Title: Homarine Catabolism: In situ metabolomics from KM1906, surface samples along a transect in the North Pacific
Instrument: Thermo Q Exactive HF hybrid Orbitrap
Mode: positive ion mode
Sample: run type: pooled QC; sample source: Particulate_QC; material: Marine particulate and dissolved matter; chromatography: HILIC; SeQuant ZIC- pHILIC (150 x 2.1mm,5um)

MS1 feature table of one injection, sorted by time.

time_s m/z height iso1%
1019 216.979 3.0e4 -
1019 188.948 2.6e4 -
1019 209.154 2.4e4 -
1020 95.050 1.9e5 -
1020 274.932 8.1e4 -
1020 318.939 6.6e4 -
1020 395.920 6.1e4 -
1021 397.916 5.2e4 -
1021 294.952 4.9e4 -
1024 322.910 7.6e4 -
1024 60.058 2.7e4 -
1024 250.051 2.4e4 -
1025 86.061 1.7e5 -
1027 230.916 4.2e4 -
1027 234.918 2.5e4 -
1028 218.936 5.6e4 -
1028 356.881 3.7e4 -
1028 220.926 3.6e4 -
1029 144.102 2.6e4 -
1032 124.087 2.1e5 -
1033 478.866 4.9e4 -
1035 86.061 1.8e5 -
1035 168.596 7.1e4 -
1035 227.201 2.4e4 -
1035 393.958 2.3e4 -
1036 300.885 3.7e4 -
1036 210.930 3.0e4 -
1036 475.894 2.8e4 -
1036 142.948 2.5e4 -
1037 422.870 3.0e4 -
1038 552.872 2.8e4 -
1038 188.128 2.4e4 -
1038 316.189 2.4e4 -
1039 148.061 1.9e5 -
1039 138.055 1.8e5 -
1039 113.108 1.7e5 -
1039 132.102 1.2e5 -
1039 252.145 8.5e4 -
1039 104.108 8.5e4 -
1039 130.050 7.4e4 -
1039 80.949 7.1e4 -
1039 152.057 5.2e4 -
1039 230.085 3.9e4 -
1039 129.066 3.4e4 -
1040 82.946 2.5e4 -
1044 130.086 8.8e4 -
1044 389.033 8.6e4 -
1044 244.933 2.3e4 -
1045 261.121 3.8e4 -
1045 365.106 2.4e4 -
1046 384.078 5.7e4 -
1046 234.134 2.8e4 -
1047 400.888 2.1e5 -
1047 582.839 2.7e4 -
1047 518.902 2.3e4 -
1047 596.879 2.3e4 -
1048 382.877 7.3e4 -
1048 352.909 4.4e4 -
1048 398.913 3.1e4 -
1048 124.087 2.1e5 -
1048 578.868 2.4e4 -
1049 396.916 2.0e5 -
1049 474.894 1.0e5 -
1049 504.862 2.6e4 -
1050 147.081 2.5e4 -
1050 470.938 2.3e4 -
1051 67.042 2.3e4 -
1053 110.060 2.7e4 -
1054 84.081 2.0e5 -
1056 371.023 3.0e4 -
1057 354.051 4.3e4 -
1057 139.112 2.7e4 -
1057 205.086 2.4e4 -
1058 520.356 4.9e4 40
1058 300.844 4.5e4 -
1058 480.818 2.5e4 -
1059 95.050 2.1e5 -
1059 161.063 7.2e4 -
1059 404.820 3.0e4 -
1060 340.866 1.3e5 -
1060 421.823 2.5e4 -
1060 211.097 2.4e4 -
1060 340.349 2.4e4 -
1060 77.039 5.2e4 -
1060 522.817 2.7e4 -
1061 502.787 6.5e4 -
1061 347.879 3.9e4 -
1061 517.862 2.7e4 -
1062 306.852 1.7e5 -
1062 524.770 1.7e5 -
1062 325.897 1.4e5 -
1062 546.752 1.1e5 -
1062 259.937 1.1e5 -
1062 497.832 8.8e4 -
1062 312.041 5.7e4 -
1062 597.792 3.4e4 -
1062 568.734 3.1e4 -
1062 754.758 2.8e4 -
1062 128.107 2.6e4 -
1063 303.915 6.5e4 -
1063 408.994 5.7e4 -
1063 624.729 2.9e4 -
1063 360.907 2.7e4 -
1063 776.740 2.6e4 -
1063 298.960 2.4e4 -
1064 541.797 5.1e4 -
1064 278.862 4.5e4 -
1064 602.747 3.1e4 -
1064 264.893 2.8e4 -
1064 536.841 2.5e4 -
1064 592.836 2.3e4 -
1065 119.069 1.6e5 -
1065 335.910 1.6e5 -
1065 362.848 8.3e4 -
1065 328.834 5.0e4 -
1065 640.787 3.8e4 -
1065 227.183 2.7e4 -
1065 384.830 2.6e4 -
1065 258.930 2.4e4 -
1065 271.227 2.3e4 -
1066 387.012 5.1e4 -
1066 562.810 2.4e4 -
1067 430.976 3.3e4 -
1068 419.316 2.6e4 -
1068 584.792 2.3e4 -
1069 100.076 2.0e5 -
1069 383.400 6.5e4 -
1069 307.946 3.1e4 -
1069 260.151 2.6e4 -
1071 113.108 1.6e5 -
1071 91.051 2.3e4 -
1072 171.071 2.5e4 -
1072 327.078 2.3e4 -
1073 169.095 4.0e4 -
1073 191.077 4.0e4 -
1073 277.111 1.4e5 -
1073 133.097 5.4e4 -
1074 95.050 1.9e5 -
1074 129.102 3.9e4 -
1075 117.055 3.1e4 -
1076 99.045 6.2e4 -
1076 171.568 2.4e4 -
1077 105.045 3.3e4 -
1077 460.855 2.3e4 -
1078 179.074 1.7e5 12
1078 81.071 2.4e4 -
1079 171.066 1.1e5 -
1083 352.909 3.7e4 -
1083 211.097 3.3e4 -
1085 314.147 2.9e4 -
1086 274.932 4.8e4 -
1086 157.086 2.4e4 -
1087 167.107 3.0e4 -
1087 151.112 2.4e4 -
1088 255.098 3.9e4 -
1091 86.061 1.6e5 -
1091 284.295 2.8e4 -
1093 85.077 4.4e4 -
1093 103.087 3.4e4 -
1093 250.051 2.3e4 -
1095 139.050 2.6e4 -
1095 462.147 2.3e4 -
1096 169.086 2.6e4 -
1097 364.837 5.9e4 -
1097 354.926 4.6e4 -
1097 216.160 2.3e4 -
1098 342.855 9.1e4 -
1101 359.881 3.0e4 -
1102 122.085 5.4e4 -
1105 202.964 5.2e4 -
1105 253.097 4.4e4 -
1105 513.946 2.4e4 -
1106 194.998 7.9e4 -
1106 123.117 2.7e4 -
1107 199.054 2.9e4 -
1107 167.117 2.9e4 -
1107 123.965 2.7e4 -
1107 114.103 2.7e4 -
1107 294.207 2.6e4 -
1107 117.066 2.5e4 -
1107 234.134 2.4e4 -
1107 252.144 2.4e4 -
1108 197.101 6.6e4 -
1108 158.986 5.6e4 -
1108 111.117 2.6e4 -
1109 263.105 4.4e4 -
1109 227.247 3.3e4 -
1110 122.085 1.1e5 -
1110 165.091 2.8e4 -
1110 157.108 2.4e4 -
1110 158.093 1.6e5 -
1110 207.109 8.1e4 -
1110 139.076 2.3e4 -
1111 167.104 1.4e5 -
1111 184.002 3.5e4 -
1112 116.071 1.7e5 -
1112 138.105 1.4e5 -
1112 275.208 3.6e4 -
1112 127.112 2.4e4 -
1113 156.991 1.4e5 -
1113 177.123 5.5e4 -
1113 224.946 3.3e4 -
1113 205.086 2.6e4 -
1113 101.035 2.5e4 -
1113 239.128 2.3e4 -
1114 130.098 1.6e5 -
1114 207.018 1.5e5 -
1114 229.091 2.8e4 -
1114 227.183 2.7e4 -
1114 105.070 2.3e4 -
1115 75.076 4.7e4 -
1115 234.186 2.8e4 -
1115 229.117 2.7e4 -
1116 178.986 2.0e5 -
1116 216.979 4.9e4 -
1116 504.884 2.7e4 -
1117 115.964 8.9e4 -
1117 209.013 6.1e4 -
1117 130.967 2.4e4 -
1118 193.002 1.9e5 -
1118 117.960 4.6e4 -
1118 116.972 3.2e4 -
1118 227.250 2.9e4 -
1118 230.175 2.4e4 -
1119 139.988 2.1e5 -
1119 214.984 1.1e5 -
1119 232.912 2.7e4 -
1119 130.061 2.3e4 -
1119 381.881 2.3e4 -
1120 222.950 4.5e4 -
1120 188.128 2.6e4 -
1120 64.051 2.5e4 -
1121 167.987 2.6e4 -
1121 227.247 2.6e4 -
1122 166.966 4.9e4 -
1122 97.992 1.4e5 -
1122 186.953 1.1e5 -
1122 164.971 1.0e5 -
1122 125.973 2.3e4 -
1123 200.968 9.2e4 -
1123 181.014 4.0e4 -
1123 149.117 2.8e4 -
1123 116.082 2.4e4 -
1124 70.066 1.4e5 -
1124 95.061 1.1e5 -
1124 208.935 1.1e5 -
1124 123.056 8.2e4 -
1124 97.040 8.0e4 -
1124 120.056 7.7e4 -
1124 85.051 7.5e4 -
1124 96.056 6.2e4 -
1124 169.002 5.5e4 -
1124 84.056 5.4e4 -
1124 69.045 5.2e4 -
1124 188.948 4.7e4 -
1124 111.067 4.2e4 -
1124 70.041 3.4e4 -
1124 113.046 3.3e4 -
1124 107.061 2.7e4 -
1124 175.054 2.3e4 -
1124 144.081 2.3e4 -
1124 656.845 2.3e4 -
1124 167.107 2.3e4 -
1125 174.113 2.8e4 -
1125 85.077 2.7e4 -
1125 108.045 2.6e4 -
1125 151.112 2.4e4 -
1126 86.061 1.8e5 -
1126 148.061 6.5e4 -
1126 367.094 6.5e4 -
1126 138.055 5.6e4 -
1126 252.144 2.6e4 -
1126 142.086 2.3e4 -
1127 211.109 4.5e4 -
1127 165.991 4.5e4 -
1127 91.051 2.9e4 -
1128 173.081 3.0e4 -
1128 128.071 2.5e4 -
1129 122.060 2.9e4 -
1129 170.998 2.6e4 -
1130 112.087 2.8e4 -
1130 345.887 2.5e4 -
1131 230.916 7.4e4 -
1131 324.077 6.0e4 -
1131 77.039 5.6e4 -
1131 181.997 3.5e4 -
1132 119.069 1.9e5 -
1132 141.984 7.6e4 -
1133 180.982 7.8e4 -
1133 210.930 5.1e4 -
1133 520.356 3.0e4 -
1133 81.071 2.4e4 -
1133 230.175 3.2e4 -
1134 95.086 5.5e4 -
1134 284.295 3.0e4 -
1134 123.067 2.4e4 -
1135 116.082 2.5e4 -
1135 193.159 2.4e4 -
1136 227.212 2.5e4 -
1139 100.113 7.9e4 -
1139 200.201 2.7e4 -
1139 113.060 2.3e4 -
1142 139.075 2.5e4 -
1142 513.947 2.5e4 -
1143 227.250 2.4e4 -
1144 166.050 2.6e4 -
1144 109.065 2.3e4 -
1146 72.045 2.4e4 -
1146 188.128 2.4e4 -
1147 295.973 2.6e4 -
1148 674.856 2.6e4 -
1149 517.905 2.3e4 -
1150 172.097 2.4e4 -
1153 189.135 2.6e4 -
1158 581.843 2.5e4 -
1162 234.134 2.3e4 -
1164 573.913 2.3e4 -
1166 124.087 2.0e5 9
1166 139.112 2.6e4 -
1166 73.077 2.5e4 -
1169 125.082 2.4e4 -
1169 656.846 2.3e4 -
1170 112.062 1.3e5 -
1170 120.056 5.1e4 -
1170 136.076 2.4e4 -
1174 284.197 5.6e4 -
1177 304.248 2.6e4 -
1177 172.116 2.5e4 -
1178 77.039 6.3e4 -
1178 581.843 2.6e4 -
1178 319.939 2.6e4 -
1180 157.134 2.6e4 -
1181 186.185 2.4e4 -
1181 277.098 2.4e4 -
1183 209.154 2.4e4 -
1184 97.992 1.5e5 -
1184 303.214 5.4e4 -
1184 547.916 2.3e4 -
1186 185.118 3.0e4 -
1187 105.045 4.1e4 -
1188 157.123 2.3e4 -
1196 147.081 2.5e4 -
1197 97.992 1.4e5 -
1203 279.903 2.3e4 -
1205 367.094 4.4e4 -
1207 100.076 2.0e5 -
1207 113.108 1.6e5 -
1211 124.087 1.8e5 -
1212 105.045 3.4e4 -
1212 216.980 2.7e4 -
1212 80.949 2.7e4 -
1213 210.107 2.5e4 -
1219 209.013 2.4e4 -
1220 468.942 2.7e4 -
1221 230.065 2.3e4 -
1226 74.061 9.5e4 -
1226 146.078 4.8e4 -
1231 367.094 2.4e4 -
1233 157.086 2.3e4 -
1234 100.076 1.9e5 -
1234 103.087 2.7e4 -
1236 97.992 1.6e5 -
1240 198.001 2.4e4 -
1242 573.913 2.4e4 -
1247 100.076 2.0e5 -
1248 101.035 2.4e4 -
1249 77.039 5.8e4 -
1252 93.022 1.2e5 -
1253 124.087 1.7e5 -
1254 102.055 2.3e4 -
1255 477.869 2.4e4 -
1255 202.964 2.3e4 -
1260 210.930 2.7e4 -
1263 100.076 1.9e5 -
1272 100.076 1.8e5 -
1274 86.061 1.5e5 -
1276 100.076 1.9e5 -
1280 113.108 1.4e5 -
1284 77.039 5.4e4 -
1285 112.062 2.0e5 -
1286 119.069 1.9e5 -
1286 86.061 1.6e5 -
1286 96.056 4.8e4 -
1286 85.051 4.6e4 -
1286 159.022 3.7e4 -
1288 205.086 2.4e4 -
1293 71.050 2.4e4 -
1294 346.982 2.4e4 -
1300 185.154 2.4e4 -
1303 323.910 2.8e4 -
1304 120.024 3.6e4 -
